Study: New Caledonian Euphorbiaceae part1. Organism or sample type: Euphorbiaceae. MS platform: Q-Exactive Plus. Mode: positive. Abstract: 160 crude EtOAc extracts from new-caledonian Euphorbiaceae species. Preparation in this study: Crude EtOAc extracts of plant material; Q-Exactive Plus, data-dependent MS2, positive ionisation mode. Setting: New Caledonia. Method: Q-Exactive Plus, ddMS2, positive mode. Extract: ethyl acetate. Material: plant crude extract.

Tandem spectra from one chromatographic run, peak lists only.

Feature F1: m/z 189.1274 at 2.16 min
119.086/100 189.127/82
171.117/52 156.093/19
145.101/12 147.117/8
161.096/7 120.089/6
133.101/6 147.080/5

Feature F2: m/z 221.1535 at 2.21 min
221.153/100 165.091/38
179.143/37 119.086/32
203.143/32 175.148/31
163.111/31 133.101/29
161.096/27 161.132/25

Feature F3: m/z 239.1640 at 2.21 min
179.143/100 221.153/91
175.148/49 163.112/47
203.143/47 135.117/43
133.101/39 109.065/39
119.086/39 161.132/38

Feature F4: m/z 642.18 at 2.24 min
317.065/100 318.069/33
302.042/18 85.029/5
303.045/4 319.071/3

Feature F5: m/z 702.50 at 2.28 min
701.493/100 702.496/90

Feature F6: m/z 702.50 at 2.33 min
702.497/100 63.771/5

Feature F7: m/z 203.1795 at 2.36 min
203.179/100 147.117/91
133.101/44 105.070/39
95.086/33 119.086/30
161.132/27 81.070/22
109.101/20 107.086/18

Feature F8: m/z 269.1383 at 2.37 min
205.122/100 177.127/42
251.127/39 145.101/29
189.127/27 119.086/26
269.137/24 159.117/24
161.133/24 187.112/22

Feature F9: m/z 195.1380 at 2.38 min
177.127/100 123.081/86
195.138/75 83.050/55
159.117/54 135.117/52
97.065/47 107.086/44
149.132/38 93.070/31

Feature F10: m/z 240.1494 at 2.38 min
240.149/100 147.092/80
195.092/48 119.061/15
84.960/9 180.984/8
148.095/6 162.973/5
196.095/5 94.065/3

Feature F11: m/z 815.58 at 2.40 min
815.580/100 64.028/5
64.032/2

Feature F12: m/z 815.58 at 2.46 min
815.581/100 64.035/5
64.031/1 422.941/1

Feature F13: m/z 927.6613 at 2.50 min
927.662/100

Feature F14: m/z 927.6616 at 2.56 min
927.661/100 64.402/3

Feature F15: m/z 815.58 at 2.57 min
815.581/100 64.055/7
813.550/1

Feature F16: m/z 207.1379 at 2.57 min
165.127/100 147.117/54
119.086/17 105.070/14
145.101/11 189.127/10
166.131/9 207.138/9
123.081/9 171.117/7

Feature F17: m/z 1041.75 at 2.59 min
1041.748/100 1040.746/83

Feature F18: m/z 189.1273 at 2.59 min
119.086/100 189.127/93
147.117/72 171.117/56
145.101/50 156.093/27
105.070/20 147.080/18
131.085/11 133.101/10

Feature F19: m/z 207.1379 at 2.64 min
165.127/100 147.117/60
176.083/31 119.086/21
105.070/15 184.969/14
207.138/13 189.127/13
145.101/12 123.081/10

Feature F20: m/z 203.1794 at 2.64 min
203.179/100 147.117/89
95.086/48 133.101/43
119.086/35 109.101/34
81.070/33 161.132/32
105.070/31 107.086/25

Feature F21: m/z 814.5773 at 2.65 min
814.577/100 63.985/10
350.344/1 684.015/1
310.217/1 576.789/1
655.603/1 254.715/1
408.142/1

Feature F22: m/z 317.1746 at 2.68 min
111.044/100 85.065/83
299.164/48 137.060/42
317.173/40 281.153/40
119.049/38 183.117/33
105.070/33 95.086/32

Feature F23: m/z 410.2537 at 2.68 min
104.071/100 130.086/56
72.045/52 392.243/49
86.061/47 114.092/37
74.061/32 116.071/23
56.050/22 374.232/22

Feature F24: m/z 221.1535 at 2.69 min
221.154/100 119.086/80
135.117/76 175.148/71
81.070/57 133.101/54
203.143/48 161.132/48
105.070/48 71.050/48

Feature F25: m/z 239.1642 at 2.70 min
179.143/100 221.154/81
163.112/57 203.143/51
175.148/48 119.086/47
109.065/45 161.133/42
133.101/42 135.117/40

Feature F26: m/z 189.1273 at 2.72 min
189.127/100 119.086/28
174.104/24 147.080/16
161.096/15 171.117/12
133.101/12 147.117/11
161.132/9 105.070/7

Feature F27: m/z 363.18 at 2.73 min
135.081/100 299.165/71
281.154/69 114.092/29
253.159/28 235.149/22
239.143/20 263.143/18
163.112/17 211.148/15

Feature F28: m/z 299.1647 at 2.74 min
281.154/100 299.164/68
169.101/44 239.143/41
235.148/38 253.159/38
211.112/34 211.148/30
183.117/29 197.096/28

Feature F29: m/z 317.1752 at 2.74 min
299.164/100 271.169/46
275.164/41 135.081/36
229.086/18 281.154/17
253.159/14 107.086/14
192.151/13 300.168/13

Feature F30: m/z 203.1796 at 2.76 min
147.117/100 203.180/75
105.070/63 119.086/63
133.101/59 95.086/46
81.070/43 161.132/36
109.101/31 107.086/26

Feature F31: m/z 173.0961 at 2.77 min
173.096/100 145.101/49
158.073/22 155.085/14
131.086/6 146.104/4
148.977/2 105.070/2
117.070/2 159.076/2

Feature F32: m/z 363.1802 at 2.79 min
135.080/100 299.164/81
281.153/57 253.158/39
271.169/36 273.148/25
171.117/16 163.111/15
300.168/15 363.179/15

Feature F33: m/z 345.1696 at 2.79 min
135.080/100 171.117/55
131.085/52 299.164/46
173.132/42 281.153/39
253.159/30 271.169/30
199.112/22 189.127/21

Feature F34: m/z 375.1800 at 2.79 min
159.117/100 187.112/26
219.138/20 119.086/16
375.177/11 160.120/9
205.122/8 145.101/7
95.013/6 161.132/4

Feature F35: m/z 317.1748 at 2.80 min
135.080/100 299.164/72
253.158/69 271.169/52
273.148/47 183.117/46
157.101/44 171.117/37
211.148/33 119.049/29

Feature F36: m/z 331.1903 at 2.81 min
239.143/100 197.132/79
267.174/77 249.164/74
114.091/66 211.148/63
229.158/62 271.169/61
253.158/58 173.096/57

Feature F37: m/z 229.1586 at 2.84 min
229.158/100 173.096/21
155.085/19 169.101/13
211.148/13 183.117/13
187.112/10 173.132/8
201.127/8 145.101/7

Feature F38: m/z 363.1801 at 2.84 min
299.164/100 135.080/92
271.169/56 253.158/52
273.148/50 281.153/35
171.117/26 114.092/25
107.086/19 161.096/17

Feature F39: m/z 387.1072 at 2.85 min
191.070/100 192.077/36
131.049/27 179.034/24
177.054/10 176.046/10
178.062/10 103.055/8
149.023/7 369.097/7

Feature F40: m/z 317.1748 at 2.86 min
299.164/100 271.169/66
135.081/40 111.044/34
317.173/32 183.117/31
253.158/28 275.164/26
159.117/24 105.070/24

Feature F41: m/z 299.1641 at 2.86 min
299.163/100 111.044/99
281.153/93 183.117/60
253.159/47 235.148/46
169.101/38 185.132/35
157.101/31 239.142/31

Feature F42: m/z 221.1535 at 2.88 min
123.080/100 119.086/78
133.101/73 95.086/72
175.148/69 161.132/62
107.086/62 147.117/59
121.101/58 203.179/54

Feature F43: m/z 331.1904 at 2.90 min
331.190/100 105.070/63
95.086/58 285.185/58
119.086/52 81.070/49
147.080/49 93.070/47
313.179/47 107.086/46

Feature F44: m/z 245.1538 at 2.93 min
185.133/100 245.154/21
186.136/12 199.148/8
227.143/7 183.117/5
157.102/3 187.112/3

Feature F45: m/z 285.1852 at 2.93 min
105.070/100 119.086/25
97.029/15 285.185/15
145.101/12 239.144/11
95.086/10 111.044/10
183.117/10 169.101/9

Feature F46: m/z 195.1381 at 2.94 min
195.138/100 177.127/59
137.096/54 135.117/41
159.117/28 119.086/18
121.065/18 149.133/18
85.065/13 133.101/13

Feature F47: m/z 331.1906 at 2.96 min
331.190/100 105.070/87
119.086/78 95.086/72
133.101/61 81.070/60
313.179/58 173.096/56
147.080/55 97.029/53

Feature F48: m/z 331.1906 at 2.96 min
119.086/100 105.070/100
81.070/74 95.086/73
145.101/73 107.086/68
331.190/66 97.029/64
133.101/61 147.080/60

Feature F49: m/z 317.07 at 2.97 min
302.042/100 317.065/75
303.045/12 301.034/3

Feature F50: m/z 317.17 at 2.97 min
302.042/100 303.045/12

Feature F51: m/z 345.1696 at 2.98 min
171.117/100 189.127/37
299.164/31 281.153/31
235.131/27 114.091/25
345.167/24 98.097/22
105.070/15 135.080/15

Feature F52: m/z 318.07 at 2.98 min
302.042/100 303.045/29
318.069/24 304.047/3
301.034/3

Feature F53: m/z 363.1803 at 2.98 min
135.080/100 299.165/63
363.176/47 171.117/45
253.159/45 175.112/44
281.153/42 271.169/40
125.060/37 189.128/37

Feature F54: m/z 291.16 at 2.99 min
199.148/100 245.154/72
291.157/60 273.149/46
145.101/33 227.143/23
189.091/17 201.164/16
131.086/15 159.117/14

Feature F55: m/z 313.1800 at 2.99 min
313.179/100 105.070/60
267.175/52 295.169/43
95.086/42 125.060/40
97.029/39 157.101/37
81.070/36 107.086/34

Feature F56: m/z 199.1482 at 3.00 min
157.101/100 171.117/69
143.086/32 199.148/30
170.109/17 184.125/16
57.071/16 156.093/13
142.078/9 158.104/9

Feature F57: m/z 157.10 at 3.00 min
157.101/100 125.003/87
142.078/64 115.964/55
106.992/54 97.008/24
74.938/15 133.975/13
78.997/9 129.070/8

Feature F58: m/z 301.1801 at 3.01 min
135.080/100 139.075/73
121.065/63 93.070/57
105.070/49 145.101/45
107.086/37 95.086/35
109.101/34 283.170/29

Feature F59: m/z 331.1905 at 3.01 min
331.190/100 105.070/86
119.086/69 95.086/57
145.101/57 135.080/57
161.096/55 267.174/53
173.096/53 175.112/50

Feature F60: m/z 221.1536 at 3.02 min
179.143/100 175.148/61
119.086/55 161.132/38
105.070/38 133.101/37
95.086/36 107.086/32
147.117/32 163.112/31

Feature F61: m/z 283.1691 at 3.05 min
145.101/100 265.159/90
283.169/86 237.164/85
183.117/79 195.117/72
157.101/66 159.117/65
223.112/60 139.075/56

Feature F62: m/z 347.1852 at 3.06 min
121.065/100 135.080/85
139.075/81 301.179/58
283.169/48 145.101/30
64.070/26 93.070/24
107.086/24 131.085/23

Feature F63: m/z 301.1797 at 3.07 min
135.080/100 139.075/42
107.086/38 121.065/38
93.070/34 283.169/25
163.112/24 105.070/23
145.101/22 95.086/19

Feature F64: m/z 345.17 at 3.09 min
171.117/100 95.013/65
345.169/45 131.085/29
189.127/27 281.153/23
217.122/21 199.112/19
143.085/18 173.132/14

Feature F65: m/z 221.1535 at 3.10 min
125.060/100 175.148/55
119.086/44 203.143/42
221.153/34 81.070/30
137.060/27 133.101/27
95.086/19 107.086/19

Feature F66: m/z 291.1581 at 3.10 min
135.080/100 291.156/81
163.112/64 245.154/53
185.132/35 227.143/31
149.096/31 145.101/29
263.165/28 199.148/25

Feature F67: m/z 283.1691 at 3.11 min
111.044/100 283.169/82
237.164/77 255.174/77
185.132/59 145.101/51
173.132/50 195.117/37
265.159/35 181.101/35

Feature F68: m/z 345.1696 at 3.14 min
171.117/100 345.168/64
95.013/55 173.096/47
131.086/28 199.112/27
105.070/23 145.101/20
217.122/20 143.085/18

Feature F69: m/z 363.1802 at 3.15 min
121.065/100 281.154/48
105.070/44 299.165/36
363.177/33 193.122/32
171.117/31 119.086/31
95.086/29 283.169/28

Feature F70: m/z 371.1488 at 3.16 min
95.013/100 183.080/51
265.122/23 157.101/23
155.085/23 293.117/19
201.091/19 261.112/18
143.085/18 229.085/17

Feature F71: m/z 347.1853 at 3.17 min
121.065/100 193.122/22
283.169/20 135.080/14
301.179/14 181.086/14
139.075/9 93.070/8
107.086/7 147.117/7

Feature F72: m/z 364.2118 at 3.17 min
121.065/100 193.122/33
283.169/26 105.070/21
301.180/19 135.080/12
139.075/12 111.044/9
153.091/8 119.086/8

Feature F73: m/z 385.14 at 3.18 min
341.173/100 114.091/29
323.162/29 342.177/6
215.104/5 324.165/5
243.068/5 125.096/4
189.024/4

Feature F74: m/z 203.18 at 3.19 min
203.179/100 147.117/67
95.086/57 133.101/51
119.086/48 161.133/41
105.070/39 109.101/38
81.070/29 107.086/23

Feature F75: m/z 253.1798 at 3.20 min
99.044/100 71.050/13
119.086/13 159.117/13
95.050/9 121.101/7
177.127/5 100.048/4
81.070/4 175.148/3

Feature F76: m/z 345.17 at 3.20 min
281.153/100 345.168/60
171.117/57 299.164/47
189.127/43 147.117/26
173.132/25 253.158/24
131.086/22 105.070/21

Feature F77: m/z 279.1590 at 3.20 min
109.101/100 95.086/89
173.132/47 243.138/39
125.060/36 215.143/36
201.127/32 233.153/27
153.091/27 81.070/24

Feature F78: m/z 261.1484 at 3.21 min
109.101/100 95.086/98
173.132/76 153.091/75
243.138/58 201.127/57
107.086/56 105.070/44
233.117/38 145.101/36

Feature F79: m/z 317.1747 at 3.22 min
317.174/100 111.044/69
161.096/64 299.164/56
93.070/56 171.117/55
105.070/54 159.117/54
95.086/53 119.050/52

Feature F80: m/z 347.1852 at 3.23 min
139.075/100 135.080/81
301.180/49 283.169/39
145.101/21 245.117/18
93.070/18 153.091/15
125.060/13 203.106/12

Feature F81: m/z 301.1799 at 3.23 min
135.081/100 139.075/90
93.070/62 105.070/35
107.086/29 145.101/29
95.086/26 163.112/24
245.117/20 121.065/18

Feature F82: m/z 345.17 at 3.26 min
171.117/100 135.080/81
281.153/44 327.159/37
189.127/33 299.163/30
235.129/25 253.158/23
345.166/23 107.086/18

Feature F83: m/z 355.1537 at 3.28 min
185.096/100 95.013/51
157.101/41 131.085/10
186.099/8 143.085/8
295.133/8 245.117/8
167.085/7 158.108/7

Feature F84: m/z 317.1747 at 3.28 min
299.165/100 271.169/50
275.164/47 135.080/34
229.086/19 299.200/17
281.154/17 107.086/15
253.158/15 183.116/14

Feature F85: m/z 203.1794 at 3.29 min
203.179/100 147.117/92
105.070/61 133.101/55
119.086/47 95.086/47
109.101/46 161.132/37
81.070/26 107.086/23

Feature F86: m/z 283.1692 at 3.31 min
255.174/100 237.164/95
283.169/50 195.117/37
105.070/29 145.101/28
181.101/28 265.159/25
227.107/15 157.101/15

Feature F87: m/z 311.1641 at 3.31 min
247.148/100 119.086/94
105.070/56 147.081/56
311.164/55 265.158/51
145.101/48 165.091/42
131.086/40 93.070/39

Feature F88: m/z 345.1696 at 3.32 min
135.080/100 171.117/33
299.164/30 253.159/26
271.169/22 95.013/20
273.149/20 281.154/20
189.127/18 183.117/15

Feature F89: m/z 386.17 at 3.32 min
386.165/100 339.157/16
340.160/8 258.122/6
367.153/3 327.156/3
151.037/3 259.126/2
328.161/2 341.169/2

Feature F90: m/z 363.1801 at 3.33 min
135.081/100 299.165/79
255.174/61 317.174/43
281.153/35 271.169/33
253.159/30 161.096/28
273.148/25 171.117/22

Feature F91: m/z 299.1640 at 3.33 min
299.164/100 281.154/24
119.049/23 253.159/19
183.117/18 271.169/16
157.101/15 225.128/14
197.132/14 235.148/13

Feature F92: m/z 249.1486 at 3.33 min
145.101/100 119.086/78
191.107/69 147.080/57
149.060/56 105.070/55
161.132/53 163.112/52
93.070/46 189.127/46

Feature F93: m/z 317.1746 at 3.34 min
135.081/100 299.164/88
271.169/62 253.159/58
157.101/41 273.148/40
211.148/38 183.117/35
161.096/29 171.117/28

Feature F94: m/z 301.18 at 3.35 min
135.080/100 139.075/82
93.070/69 105.070/56
145.101/53 121.065/50
107.086/40 95.086/39
283.169/31 119.086/29

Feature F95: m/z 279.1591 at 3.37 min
173.132/100 201.127/86
139.075/67 79.055/61
201.091/44 157.101/43
219.102/41 107.049/41
233.154/39 149.023/37

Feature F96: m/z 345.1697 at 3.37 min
345.168/100 171.117/99
135.081/95 299.164/94
133.065/72 119.086/68
95.013/63 281.153/61
253.158/55 107.086/52

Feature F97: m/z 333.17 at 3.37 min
125.060/100 221.154/97
269.190/94 253.158/93
95.013/84 81.070/81
95.086/80 201.128/75
145.101/71 175.075/62

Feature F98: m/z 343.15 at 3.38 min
173.096/100 187.112/64
201.091/44 189.127/42
95.013/39 159.117/34
145.101/32 205.122/30
241.122/24 111.044/23

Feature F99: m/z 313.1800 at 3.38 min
313.178/100 105.070/72
267.175/54 295.169/53
119.086/46 81.034/42
145.101/40 125.060/36
93.070/31 147.080/31

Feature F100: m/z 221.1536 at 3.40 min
175.148/100 119.086/41
133.101/24 147.117/24
105.070/17 95.086/16
107.086/15 135.117/14
221.154/14 81.070/13

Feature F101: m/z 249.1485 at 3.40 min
145.101/100 119.086/92
191.106/87 189.127/72
217.122/72 161.132/64
147.080/60 163.112/58
105.070/57 147.117/56

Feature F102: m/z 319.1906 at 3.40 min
95.086/100 131.086/91
225.164/89 243.174/78
157.101/73 117.070/65
119.086/62 81.070/62
145.101/60 159.117/59

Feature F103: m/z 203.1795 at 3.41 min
147.117/100 203.179/94
105.070/61 119.086/56
95.086/51 133.101/47
109.101/40 145.101/38
81.070/37 161.132/35

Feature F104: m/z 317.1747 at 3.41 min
135.080/100 299.164/86
253.159/75 271.169/63
183.117/49 107.086/47
317.173/44 157.101/43
273.148/40 211.148/37

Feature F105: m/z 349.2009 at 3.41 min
107.086/100 95.086/58
105.070/55 81.070/52
121.101/50 93.070/46
119.086/40 145.101/38
159.117/37 133.101/35

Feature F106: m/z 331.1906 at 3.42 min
105.070/100 119.086/62
331.190/55 107.086/52
95.086/49 81.070/44
133.101/43 147.081/43
93.070/40 171.117/40

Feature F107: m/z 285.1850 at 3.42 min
105.070/100 119.086/19
201.091/16 145.101/13
133.101/13 95.086/10
81.070/9 111.044/9
131.086/8 93.070/8

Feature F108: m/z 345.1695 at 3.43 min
119.049/100 281.153/95
299.164/58 345.168/52
171.117/48 121.065/45
135.080/37 253.158/34
189.128/29 235.149/28

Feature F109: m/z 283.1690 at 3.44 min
111.044/100 185.132/60
283.169/53 173.132/41
83.050/29 145.101/27
237.163/26 67.055/22
172.124/21 131.085/19

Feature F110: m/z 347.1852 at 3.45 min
283.169/100 147.117/61
273.148/49 311.164/46
111.044/38 217.122/37
139.075/36 293.154/35
119.086/31 121.065/30

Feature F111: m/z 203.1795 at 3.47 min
147.117/100 203.179/77
119.086/57 105.070/52
133.101/48 95.086/34
81.070/32 161.132/29
109.101/29 107.086/19

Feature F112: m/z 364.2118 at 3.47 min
283.169/100 111.044/32
121.065/31 139.075/20
105.070/19 301.180/17
119.086/11 135.081/11
284.173/11 185.133/10

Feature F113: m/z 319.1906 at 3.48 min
121.065/100 241.159/92
161.132/79 213.164/75
95.086/69 259.169/67
107.086/65 145.101/63
157.101/60 159.117/59

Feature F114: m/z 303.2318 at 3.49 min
111.081/100 159.117/82
227.179/76 255.210/69
131.086/68 215.179/53
185.132/49 171.117/48
147.117/47 145.101/42

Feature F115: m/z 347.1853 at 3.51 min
121.065/100 283.169/76
273.148/38 107.086/37
171.117/33 301.179/32
111.044/32 139.075/30
147.117/30 81.070/30

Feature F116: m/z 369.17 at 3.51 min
369.167/100 325.176/20
324.165/19 307.167/14
326.182/3 114.092/3
308.170/2 323.162/2
145.101/1 239.180/1

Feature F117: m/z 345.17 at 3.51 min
345.167/100 281.153/44
299.164/37 171.117/33
189.128/27 119.049/25
105.070/23 253.159/18
161.133/15 95.013/15

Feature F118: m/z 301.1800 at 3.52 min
135.080/100 121.065/76
107.086/57 283.169/55
105.070/45 301.179/43
93.070/43 145.101/35
95.086/31 255.174/31
